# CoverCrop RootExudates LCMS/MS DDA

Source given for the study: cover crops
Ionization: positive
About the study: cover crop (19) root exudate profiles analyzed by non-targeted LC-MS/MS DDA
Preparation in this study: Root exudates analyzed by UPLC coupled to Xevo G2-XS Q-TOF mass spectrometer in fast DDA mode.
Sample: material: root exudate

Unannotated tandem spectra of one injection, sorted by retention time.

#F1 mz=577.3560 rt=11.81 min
558.026 94
547.364 67
537.299 72
477.196 100
417.197 64
405.255 75
245.115 67
230.078 61
144.078 61
80.055 64

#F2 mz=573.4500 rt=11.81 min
539.358 10
513.435 15
507.266 10
456.227 14
438.301 10
433.309 8
261.163 7
236.152 13
236.136 100
193.132 14

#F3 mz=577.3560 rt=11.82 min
520.350 54
488.412 58
433.179 100
419.017 67
395.233 71
358.153 50
343.222 46
324.075 65
267.274 50
255.042 58

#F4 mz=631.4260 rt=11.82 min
595.366 64
587.367 62
550.948 100
535.352 51
469.362 49
340.182 67
311.291 72
267.270 64
234.898 59
164.111 100

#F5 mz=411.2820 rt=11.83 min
371.244 69
370.313 67
366.323 85
361.294 90
313.074 100
269.044 69
181.871 62
147.120 69
119.089 67
95.084 69

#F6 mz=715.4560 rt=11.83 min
681.753 47
614.877 48
540.366 50
491.503 45
439.835 70
370.264 55
255.231 70
217.181 100
212.935 47
206.905 55

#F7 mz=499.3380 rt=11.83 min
458.346 36
400.152 48
377.209 41
332.980 51
331.152 30
258.167 28
256.258 27
199.103 100
137.135 39
123.088 38

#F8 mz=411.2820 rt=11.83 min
394.307 51
394.256 86
371.205 78
371.164 100
354.288 80
276.090 57
243.008 59
226.988 45
201.126 59
175.061 63

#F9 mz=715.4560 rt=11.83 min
687.327 100
631.561 50
475.209 33
452.748 33
420.260 33
396.238 45
338.219 51
283.268 51
185.080 32
176.141 45

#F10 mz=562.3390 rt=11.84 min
562.347 100
554.801 13
533.342 13
533.234 13
521.346 10
484.812 10
295.041 10
278.159 11
263.879 10
217.057 12

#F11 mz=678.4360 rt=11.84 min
661.108 51
655.739 72
649.943 100
639.383 34
637.199 35
613.402 37
523.987 39
504.936 42
323.255 39
233.222 33

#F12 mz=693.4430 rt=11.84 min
687.221 46
676.675 46
674.698 61
664.441 48
652.317 100
449.926 41
397.860 54
197.132 43
175.130 43
174.025 43

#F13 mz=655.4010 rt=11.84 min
655.410 100
637.584 4
597.252 4
525.125 4
461.085 5
317.161 4
311.302 8
278.136 5
233.076 3
116.091 5

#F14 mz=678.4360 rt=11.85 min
619.157 61
566.972 67
519.813 94
463.022 61
448.814 65
365.326 71
355.916 69
280.117 65
229.149 100
64.977 67

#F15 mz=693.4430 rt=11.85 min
676.828 32
664.951 28
658.434 32
657.779 100
577.697 30
552.524 42
535.285 28
491.007 27
419.200 32
305.090 30

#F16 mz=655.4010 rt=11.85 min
554.870 63
517.320 49
481.273 49
479.168 67
455.208 100
439.865 59
311.164 53
283.265 63
207.005 49
173.112 45

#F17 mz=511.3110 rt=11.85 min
480.293 73
471.301 61
470.331 100
389.190 49
367.183 55
267.269 55
210.774 61
159.120 45
133.084 59
101.065 84

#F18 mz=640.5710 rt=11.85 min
612.864 13
528.666 11
312.295 11
311.297 9
284.275 10
284.262 15
283.273 46
283.264 100
269.248 14
241.231 11

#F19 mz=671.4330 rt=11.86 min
628.340 79
599.879 66
489.828 74
487.138 82
482.236 87
475.256 76
456.321 74
455.276 87
155.106 66
108.082 100

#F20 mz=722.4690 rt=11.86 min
722.475 100
705.398 4
649.328 4
625.520 4
607.287 4
549.261 9
473.170 5
461.271 3
409.249 6
261.131 4

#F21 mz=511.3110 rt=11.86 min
470.278 40
430.112 93
403.247 95
395.241 100
389.228 43
252.165 42
237.157 68
135.096 37
117.094 37
71.085 52

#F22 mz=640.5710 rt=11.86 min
463.709 8
411.213 6
311.297 13
297.063 5
284.270 13
284.258 5
283.280 16
283.263 100
269.242 8
255.228 14

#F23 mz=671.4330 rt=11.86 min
671.439 100
641.428 5
613.308 3
488.082 3
481.249 3
408.852 4
337.226 3
291.860 3
265.171 3
185.133 3

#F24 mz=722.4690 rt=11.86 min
722.475 100
682.360 5
678.970 5
435.222 4
336.255 4
332.188 5
266.179 4
243.292 4
216.923 6
208.143 4

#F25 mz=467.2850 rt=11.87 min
439.295 38
427.256 47
422.239 65
395.199 55
362.902 40
339.254 40
229.097 100
203.040 55
170.119 60
140.082 98

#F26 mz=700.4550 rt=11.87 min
691.633 61
619.337 70
612.840 48
545.309 96
461.857 83
326.293 68
295.000 50
293.126 74
287.256 57
131.118 100

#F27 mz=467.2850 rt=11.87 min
427.281 52
384.832 36
326.312 36
289.052 45
274.146 42
236.140 100
221.165 45
188.037 33
133.092 47
113.129 38

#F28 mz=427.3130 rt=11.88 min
410.432 42
406.169 41
388.280 100
386.238 80
386.193 56
279.215 76
274.037 42
260.779 44
241.104 44
190.135 61

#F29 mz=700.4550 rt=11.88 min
700.451 100
682.389 6
675.078 7
671.466 11
660.844 7
522.887 9
428.274 9
409.240 12
357.169 6
219.161 7

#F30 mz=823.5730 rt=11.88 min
823.581 100
801.937 2
781.994 1
774.952 1
694.444 1
645.722 1
621.451 1
421.879 1
409.008 1
329.006 1

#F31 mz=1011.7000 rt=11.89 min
1011.693 100
995.044 4
965.360 2
962.957 2
962.769 3
927.417 2
830.318 2
693.235 2
598.822 3
177.110 2

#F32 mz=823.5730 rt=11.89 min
823.584 100
815.227 1
812.252 2
790.804 1
760.372 1
735.290 1
701.385 2
670.983 1
664.451 2
271.247 3

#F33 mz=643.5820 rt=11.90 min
629.870 14
313.308 13
313.299 21
312.298 49
286.274 32
285.270 44
284.276 100
284.260 15
283.262 46
255.229 22

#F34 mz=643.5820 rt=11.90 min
313.299 16
312.311 55
286.272 31
285.270 100
284.284 32
284.266 94
283.266 99
257.236 25
256.231 16
185.997 22

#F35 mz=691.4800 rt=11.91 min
600.215 27
554.989 100
419.904 26
375.253 25
329.968 33
310.966 26
263.129 24
247.104 28
177.113 26
115.089 39

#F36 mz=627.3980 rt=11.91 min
610.419 35
592.534 55
537.372 100
415.254 40
392.171 57
343.232 40
277.131 40
256.156 73
233.187 71
89.060 60

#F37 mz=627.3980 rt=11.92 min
541.825 66
519.341 68
504.178 100
482.956 49
398.141 41
383.311 41
375.864 37
207.022 51
177.116 38
118.092 41

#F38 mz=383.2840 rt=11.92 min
366.306 43
347.239 100
342.002 36
295.229 61
258.075 38
193.123 54
186.100 63
162.064 41
157.123 80
105.035 36

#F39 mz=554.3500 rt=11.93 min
520.350 100
490.770 58
281.050 59
133.086 94

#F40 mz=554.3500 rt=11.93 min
548.921 69
538.454 49
516.226 40
357.227 38
299.296 41
178.123 61
133.086 100
133.078 54

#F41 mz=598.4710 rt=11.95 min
582.470 29
581.468 34
387.358 44
300.299 35
299.292 32
177.126 37
133.087 68
117.093 30
89.065 36
89.060 100

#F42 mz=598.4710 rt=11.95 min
581.456 46
404.050 14
371.231 23
299.299 16
255.267 17
178.115 13
177.111 43
133.087 100
97.101 11
89.060 35

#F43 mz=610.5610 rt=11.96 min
575.536 5
568.209 5
413.319 6
355.074 6
311.293 5
284.269 15
283.283 18
283.267 100
255.234 10
89.061 5

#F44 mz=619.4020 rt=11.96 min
619.411 100
597.897 5
578.298 11
491.345 5
432.341 6
431.252 5
416.992 6
293.103 10
275.077 5
98.923 5

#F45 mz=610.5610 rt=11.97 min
592.038 10
494.151 12
390.461 7
368.196 7
333.221 16
311.308 23
299.166 10
284.099 8
283.264 100
143.091 7

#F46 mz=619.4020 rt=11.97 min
591.881 52
583.396 54
554.904 100
471.980 46
455.032 34
419.278 32
297.815 31
259.129 38
258.830 45
107.975 31

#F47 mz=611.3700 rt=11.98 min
595.078 40
558.532 36
554.329 35
362.257 38
322.265 62
283.261 36
221.094 100
164.935 53
154.096 34
126.826 49

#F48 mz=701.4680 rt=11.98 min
701.476 100
684.568 7
645.893 10
546.736 8
541.401 5
503.304 15
383.161 11
309.284 7
257.255 8
193.107 5

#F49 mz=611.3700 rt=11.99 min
589.249 51
576.382 53
571.313 100
485.375 74
481.088 61
393.022 58
385.265 74
371.230 49
312.290 47
89.068 61

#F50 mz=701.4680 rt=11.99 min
701.468 100
657.400 11
570.974 12
465.293 9
398.185 9
387.261 9
267.181 9
233.184 9
159.150 14
103.075 8

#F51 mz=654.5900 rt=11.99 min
640.930 7
312.303 6
311.304 24
311.291 27
298.288 6
297.280 100
284.277 8
284.263 6
283.264 73
269.250 46

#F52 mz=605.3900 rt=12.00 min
594.010 38
565.237 38
559.373 43
548.331 100
504.454 35
402.255 35
366.897 41
363.179 41
259.107 54
221.113 38

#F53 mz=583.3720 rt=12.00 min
555.339 86
537.418 47
532.754 48
528.218 100
501.363 57
383.175 57
306.189 48
283.261 43
133.088 93
117.100 62

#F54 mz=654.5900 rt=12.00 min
501.146 2
312.298 13
311.298 58
298.286 5
298.273 3
297.281 88
284.267 4
283.265 100
270.258 4
269.248 58

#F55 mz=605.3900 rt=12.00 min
589.434 78
571.353 66
548.348 100
479.955 38
454.776 37
402.139 40
389.256 79
331.699 40
319.193 42
117.094 81

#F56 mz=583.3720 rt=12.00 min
572.832 62
568.347 62
555.378 81
521.482 67
510.323 60
251.189 60
221.152 60
133.084 100
131.071 76
127.160 88

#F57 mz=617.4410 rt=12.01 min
599.483 49
595.873 21
583.899 32
582.390 20
547.350 21
434.018 21
415.114 100
233.181 33
89.066 19
81.030 21

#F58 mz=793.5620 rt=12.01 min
793.567 100
773.142 2
720.592 1
712.986 2
701.247 2
701.011 2
578.874 1
533.709 2
465.224 1
400.247 1

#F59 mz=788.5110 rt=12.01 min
788.522 100
728.072 5
689.179 8
617.373 5
571.446 6
331.743 5
231.211 6
231.199 11
173.149 9
117.092 10

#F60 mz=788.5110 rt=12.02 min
682.147 61
667.992 49
665.950 49
560.359 54
517.353 63
429.288 73
307.005 45
173.158 54
117.095 58
115.116 100
